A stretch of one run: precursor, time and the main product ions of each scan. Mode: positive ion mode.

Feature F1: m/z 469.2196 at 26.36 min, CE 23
469.2197 / 1000
295.9668 / 213
138.1535 / 206
361.9392 / 202
298.3607 / 187
180.8772 / 184
271.7054 / 174

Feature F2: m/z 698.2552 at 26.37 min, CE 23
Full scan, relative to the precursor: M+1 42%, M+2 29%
80.9481 / 1000
345.3031 / 956
238.2454 / 916
353.9356 / 897
90.0623 / 825
248.1330 / 792

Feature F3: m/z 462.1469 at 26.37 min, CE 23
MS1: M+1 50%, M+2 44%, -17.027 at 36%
233.9840 / 1000
460.3780 / 971
93.0863 / 930
134.9023 / 884
222.8172 / 877
227.1200 / 868
176.0809 / 840
334.1906 / 838

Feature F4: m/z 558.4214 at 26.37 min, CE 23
105.3990 / 1000
440.5818 / 958
302.5885 / 936
76.7746 / 930
535.1501 / 904
232.9842 / 897
283.0193 / 887
181.2621 / 875
129.5242 / 831
61.7446 / 816

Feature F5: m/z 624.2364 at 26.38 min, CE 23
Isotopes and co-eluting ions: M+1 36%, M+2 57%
202.0658 / 1000
202.0891 / 814
295.1040 / 553
151.1519 / 505
231.9053 / 503
595.8770 / 487
471.3547 / 482
116.0237 / 475
95.0067 / 456
135.0435 / 418

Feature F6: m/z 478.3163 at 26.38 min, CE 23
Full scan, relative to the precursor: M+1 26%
410.1105 / 1000
313.2955 / 997
131.1682 / 976
185.8271 / 909

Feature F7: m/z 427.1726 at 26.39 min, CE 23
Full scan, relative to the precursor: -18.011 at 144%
427.1728 / 1000
395.7559 / 97
344.2072 / 92
68.0944 / 80
193.8034 / 80
278.0134 / 79
116.0068 / 78

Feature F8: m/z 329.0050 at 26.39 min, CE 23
285.7961 / 1000
251.0835 / 989
299.2760 / 959
59.9453 / 875
99.0323 / 854
75.9144 / 829

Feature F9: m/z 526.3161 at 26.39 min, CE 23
327.2013 / 1000
147.9171 / 475
397.6951 / 459
160.9514 / 446
88.0876 / 440
375.0027 / 436

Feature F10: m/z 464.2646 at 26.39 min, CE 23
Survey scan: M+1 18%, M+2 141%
143.1363 / 1000
275.0311 / 991
232.1511 / 925
354.3669 / 913
153.1533 / 861
204.0228 / 847
83.0821 / 828
243.1458 / 821

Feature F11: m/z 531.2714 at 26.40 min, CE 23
531.2696 / 1000
449.4433 / 101
141.8873 / 96
153.9790 / 93
245.8239 / 91

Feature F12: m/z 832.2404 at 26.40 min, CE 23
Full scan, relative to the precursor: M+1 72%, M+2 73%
355.0695 / 1000
299.0623 / 289
221.0848 / 171
429.0893 / 139
281.0516 / 138
415.0356 / 129
239.0954 / 114
503.1083 / 89
108.0451 / 82
822.2500 / 82
760.4803 / 70
758.8328 / 70
435.5309 / 68
358.1343 / 64
295.1068 / 62

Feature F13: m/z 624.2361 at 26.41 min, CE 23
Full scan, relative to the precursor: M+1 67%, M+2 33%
202.0891 / 1000
88.9782 / 615
166.8583 / 593
348.9355 / 533
93.8564 / 491
461.5235 / 481

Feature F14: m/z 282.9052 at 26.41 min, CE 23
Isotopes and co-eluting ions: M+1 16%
278.7492 / 1000
253.8643 / 866
129.0423 / 819
254.2803 / 801
87.0044 / 784

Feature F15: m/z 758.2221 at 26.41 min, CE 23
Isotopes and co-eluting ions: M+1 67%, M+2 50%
299.0616 / 1000
503.1066 / 578
429.0884 / 572
415.0363 / 548
355.0697 / 389
281.0511 / 332
359.0277 / 319
239.0947 / 263
221.0849 / 155
225.0434 / 127
184.0736 / 120
149.0451 / 105
167.0559 / 84
341.0182 / 61
295.1027 / 61
758.2231 / 48
223.0652 / 42
472.0627 / 40
565.5583 / 38
125.1245 / 37
107.9666 / 35

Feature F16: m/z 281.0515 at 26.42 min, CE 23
281.0515 / 1000
71.1019 / 347
115.0703 / 341
120.0294 / 326

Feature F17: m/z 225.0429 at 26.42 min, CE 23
225.0433 / 1000
113.9864 / 223
180.1420 / 200
182.2313 / 196
100.8722 / 190

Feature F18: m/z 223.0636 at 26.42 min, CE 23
223.0637 / 1000
140.0491 / 128
157.9282 / 111
96.9527 / 103

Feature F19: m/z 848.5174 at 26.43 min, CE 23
364.8854 / 1000
492.8186 / 984
177.1122 / 938
121.9921 / 920
193.1252 / 884
105.0697 / 866

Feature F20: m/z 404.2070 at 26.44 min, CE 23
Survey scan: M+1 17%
203.0853 / 1000
358.3728 / 221
223.2170 / 219
203.0079 / 216
69.0300 / 206

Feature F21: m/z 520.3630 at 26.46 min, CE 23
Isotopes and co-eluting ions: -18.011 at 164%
182.1818 / 1000
71.5205 / 940
55.7667 / 931
488.3925 / 927
104.1843 / 921
104.2034 / 914
454.6955 / 908
66.4779 / 872
64.7012 / 842

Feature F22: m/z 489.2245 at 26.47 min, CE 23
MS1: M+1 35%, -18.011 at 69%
489.2252 / 1000
202.0891 / 39
418.9954 / 26
444.7346 / 22
224.9921 / 21
318.7485 / 19

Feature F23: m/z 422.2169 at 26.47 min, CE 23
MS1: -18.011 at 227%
132.8723 / 1000
297.9506 / 984
343.8877 / 905
240.1927 / 892
80.0851 / 875

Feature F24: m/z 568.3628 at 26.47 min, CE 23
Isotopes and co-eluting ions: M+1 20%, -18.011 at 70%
202.0891 / 1000
134.0846 / 500
250.8034 / 491
278.1914 / 487
486.3713 / 479
539.1266 / 476
90.1282 / 462
234.9505 / 436

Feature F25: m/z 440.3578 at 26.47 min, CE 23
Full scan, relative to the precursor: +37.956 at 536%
202.0891 / 1000
209.9382 / 738
258.7641 / 597
116.8751 / 581

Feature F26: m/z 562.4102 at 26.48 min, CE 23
105.9215 / 1000
171.9656 / 900
83.1012 / 855
301.8400 / 854
243.1912 / 738

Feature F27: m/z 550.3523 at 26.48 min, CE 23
202.0658 / 1000
538.0714 / 695
273.8070 / 607
426.9308 / 517

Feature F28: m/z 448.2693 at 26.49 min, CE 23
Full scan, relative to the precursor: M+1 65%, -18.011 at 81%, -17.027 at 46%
214.1482 / 1000
74.0185 / 985
262.2095 / 979
120.9840 / 978
72.9430 / 956
102.1005 / 954

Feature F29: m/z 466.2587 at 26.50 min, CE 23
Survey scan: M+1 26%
102.0321 / 1000
80.9138 / 940
212.8366 / 910
404.7982 / 907
195.1523 / 888
286.8076 / 872
278.1944 / 863
176.9116 / 858
202.8918 / 852
50.9711 / 845

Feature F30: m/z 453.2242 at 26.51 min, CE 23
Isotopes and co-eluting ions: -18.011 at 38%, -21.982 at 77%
453.2243 / 1000
364.6824 / 142
275.9737 / 123
89.0600 / 119
186.8551 / 102
166.0987 / 96

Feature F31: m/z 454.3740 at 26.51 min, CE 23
156.9198 / 1000
162.9095 / 967
147.8751 / 929
303.7133 / 906
418.2990 / 867
235.0696 / 822

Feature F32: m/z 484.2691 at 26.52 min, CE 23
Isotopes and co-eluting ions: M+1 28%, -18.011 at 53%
484.2752 / 1000
467.3581 / 194
133.0857 / 149
327.2018 / 135
89.0596 / 113
220.0784 / 99
285.7318 / 96
70.0606 / 88

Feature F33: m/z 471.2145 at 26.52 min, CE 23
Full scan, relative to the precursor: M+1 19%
471.2140 / 1000
147.0088 / 55
64.9742 / 53

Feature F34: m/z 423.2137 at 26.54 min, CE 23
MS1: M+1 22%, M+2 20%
423.2141 / 1000
89.0596 / 25
133.0863 / 22
81.8911 / 20

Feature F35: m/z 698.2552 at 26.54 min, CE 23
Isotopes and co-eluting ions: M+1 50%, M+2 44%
295.1038 / 1000
369.1215 / 895
239.0945 / 695
203.8654 / 356
280.1212 / 331
196.1062 / 324
94.0541 / 323
199.0100 / 314
131.0293 / 302
325.8835 / 302

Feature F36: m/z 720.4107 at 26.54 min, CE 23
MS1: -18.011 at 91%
202.0889 / 1000
184.0734 / 910
185.9964 / 668
260.9973 / 571
354.1597 / 470
357.1505 / 470
209.8768 / 469

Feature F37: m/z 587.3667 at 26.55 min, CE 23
105.0698 / 1000
89.0598 / 986
133.0861 / 830
151.1772 / 655
511.9089 / 643
414.9932 / 617
382.6829 / 597
547.7833 / 596
298.7650 / 590
583.0249 / 580
118.8838 / 572
68.9245 / 549

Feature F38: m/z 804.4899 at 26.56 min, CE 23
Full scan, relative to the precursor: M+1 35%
133.0857 / 1000
202.0890 / 898
177.1118 / 578
105.0702 / 568
89.0602 / 544
575.8575 / 529
393.0215 / 519
342.3054 / 505
230.7615 / 503

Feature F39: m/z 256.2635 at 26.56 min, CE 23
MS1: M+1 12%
256.2633 / 1000

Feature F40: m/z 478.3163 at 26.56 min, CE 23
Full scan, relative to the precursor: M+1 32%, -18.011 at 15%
352.8734 / 1000
371.9679 / 998
272.0461 / 966
189.0041 / 964
174.8394 / 935
81.9008 / 928
164.8004 / 824

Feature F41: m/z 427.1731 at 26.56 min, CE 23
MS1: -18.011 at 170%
427.1731 / 1000
291.3116 / 69
98.0057 / 64
156.1129 / 63
127.0728 / 61

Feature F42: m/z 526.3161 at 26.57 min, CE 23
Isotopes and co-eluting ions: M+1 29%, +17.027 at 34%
327.2013 / 1000
202.0891 / 493
133.0860 / 470
177.1128 / 461
241.2978 / 298
510.7697 / 259
303.0616 / 255
517.5447 / 253
415.2639 / 251
117.0476 / 244

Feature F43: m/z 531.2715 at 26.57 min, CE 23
531.2723 / 1000
202.0891 / 102
100.0230 / 54
227.9518 / 54
340.1284 / 52
193.9623 / 52
359.0335 / 51
292.7090 / 48

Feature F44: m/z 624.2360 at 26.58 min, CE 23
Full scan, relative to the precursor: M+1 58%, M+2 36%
239.0950 / 1000
74.3978 / 562
512.3180 / 511
307.4653 / 507
339.4415 / 504
253.7040 / 500
130.6320 / 494
443.1225 / 485
73.4178 / 468
67.2949 / 467
156.2640 / 462

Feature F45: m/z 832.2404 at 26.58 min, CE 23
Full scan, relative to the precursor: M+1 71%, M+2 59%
355.0702 / 1000
299.0620 / 290
221.0850 / 198
281.0515 / 188
239.0954 / 172
429.0900 / 144
359.0286 / 130
415.0391 / 119
108.9553 / 97
625.0468 / 91
173.2079 / 83
190.1125 / 82
425.7931 / 80
107.9666 / 80
109.9148 / 80
271.7321 / 76

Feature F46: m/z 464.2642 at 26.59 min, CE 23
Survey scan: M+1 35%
60.4416 / 1000
59.1394 / 961
103.4406 / 949
78.5805 / 909
53.1168 / 778

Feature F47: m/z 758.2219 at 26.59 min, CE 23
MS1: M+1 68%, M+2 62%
299.0616 / 1000
429.0880 / 646
503.1069 / 564
359.0280 / 357
415.0368 / 338
355.0713 / 327
239.0945 / 289
281.0507 / 285
184.0734 / 177
221.0844 / 104
149.0454 / 101
167.0553 / 89
295.1029 / 85
341.0178 / 72
225.0437 / 72
202.0889 / 71
80.9480 / 54
466.6970 / 43
457.0675 / 41
360.3240 / 40
108.9710 / 39
393.3175 / 38

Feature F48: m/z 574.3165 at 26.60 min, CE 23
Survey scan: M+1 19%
466.4768 / 1000
165.9273 / 941
299.7675 / 934
427.1369 / 928
183.1983 / 898
67.9113 / 890
134.9505 / 816

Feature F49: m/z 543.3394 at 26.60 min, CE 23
133.0858 / 1000
105.0700 / 499
110.9837 / 477
291.1340 / 435
57.9269 / 434
233.1234 / 404

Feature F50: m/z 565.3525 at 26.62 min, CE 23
202.0888 / 1000
445.2351 / 701
544.4307 / 577
174.4843 / 542

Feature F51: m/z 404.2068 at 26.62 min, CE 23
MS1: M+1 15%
65.9290 / 1000
56.8661 / 992
350.1017 / 934
184.4317 / 924
100.8019 / 892
72.0132 / 855
218.2941 / 855
50.2004 / 830
69.6414 / 821

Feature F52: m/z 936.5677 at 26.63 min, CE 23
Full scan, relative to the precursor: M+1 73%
133.0860 / 1000
105.0700 / 779
919.5469 / 539
130.8968 / 519
225.1264 / 484
492.0349 / 464
214.2225 / 427
269.0789 / 426

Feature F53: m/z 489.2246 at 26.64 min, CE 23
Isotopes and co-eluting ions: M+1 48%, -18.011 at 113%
489.2252 / 1000
202.0889 / 37
176.8636 / 27
115.0648 / 24
187.8829 / 24
181.8174 / 21
92.0502 / 21

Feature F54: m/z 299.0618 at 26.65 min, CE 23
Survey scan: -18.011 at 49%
225.1275 / 1000
299.0617 / 935
281.0515 / 330
52.9430 / 301
70.8949 / 251
140.1846 / 242

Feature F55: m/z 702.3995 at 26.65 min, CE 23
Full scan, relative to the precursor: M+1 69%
503.3056 / 1000
133.0858 / 865
89.0596 / 724
521.8455 / 385
116.1091 / 355

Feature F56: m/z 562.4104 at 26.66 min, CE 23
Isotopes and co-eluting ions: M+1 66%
347.3241 / 1000
249.7554 / 864
363.7201 / 826
177.0378 / 814
83.1008 / 796
356.7701 / 782

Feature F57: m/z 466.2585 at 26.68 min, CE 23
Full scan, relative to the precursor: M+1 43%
100.9977 / 1000
70.0313 / 913
132.0473 / 827

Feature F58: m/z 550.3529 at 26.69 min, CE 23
152.0489 / 1000
75.4773 / 909
291.7823 / 813
92.3660 / 805

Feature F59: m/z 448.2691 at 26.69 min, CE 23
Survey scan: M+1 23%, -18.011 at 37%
430.1483 / 1000
163.1060 / 973
378.3259 / 945
150.0075 / 892

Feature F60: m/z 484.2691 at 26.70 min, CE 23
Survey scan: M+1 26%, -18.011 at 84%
484.2742 / 1000
467.3562 / 259
133.0860 / 223
89.0596 / 183
177.1116 / 143
327.2017 / 115
396.6530 / 88
258.2032 / 87
95.9343 / 84
398.4722 / 83
72.1024 / 77

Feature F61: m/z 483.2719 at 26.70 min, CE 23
483.2713 / 1000
202.0657 / 55
176.6839 / 32
415.5380 / 31
95.3365 / 29
211.6740 / 29
93.1866 / 29
51.3841 / 27
358.7975 / 27
86.3377 / 26
85.3378 / 26

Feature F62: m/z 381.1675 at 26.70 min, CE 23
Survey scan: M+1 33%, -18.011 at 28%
381.1670 / 1000
75.9856 / 28
96.9189 / 27
78.9187 / 25
53.9261 / 25

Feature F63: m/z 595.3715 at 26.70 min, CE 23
202.0891 / 1000
383.1070 / 675
371.1824 / 653
301.8290 / 636
183.1996 / 602
265.1808 / 531
139.9043 / 530
187.0928 / 500

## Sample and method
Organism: Homo sapiens
MS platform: Thermo Orbitrap Exploris 240
Material: cultured fibroblast cells
Time: 48 hours post infection
Strain: HFF-hTERT fibroblasts
Treatment: mock infection
This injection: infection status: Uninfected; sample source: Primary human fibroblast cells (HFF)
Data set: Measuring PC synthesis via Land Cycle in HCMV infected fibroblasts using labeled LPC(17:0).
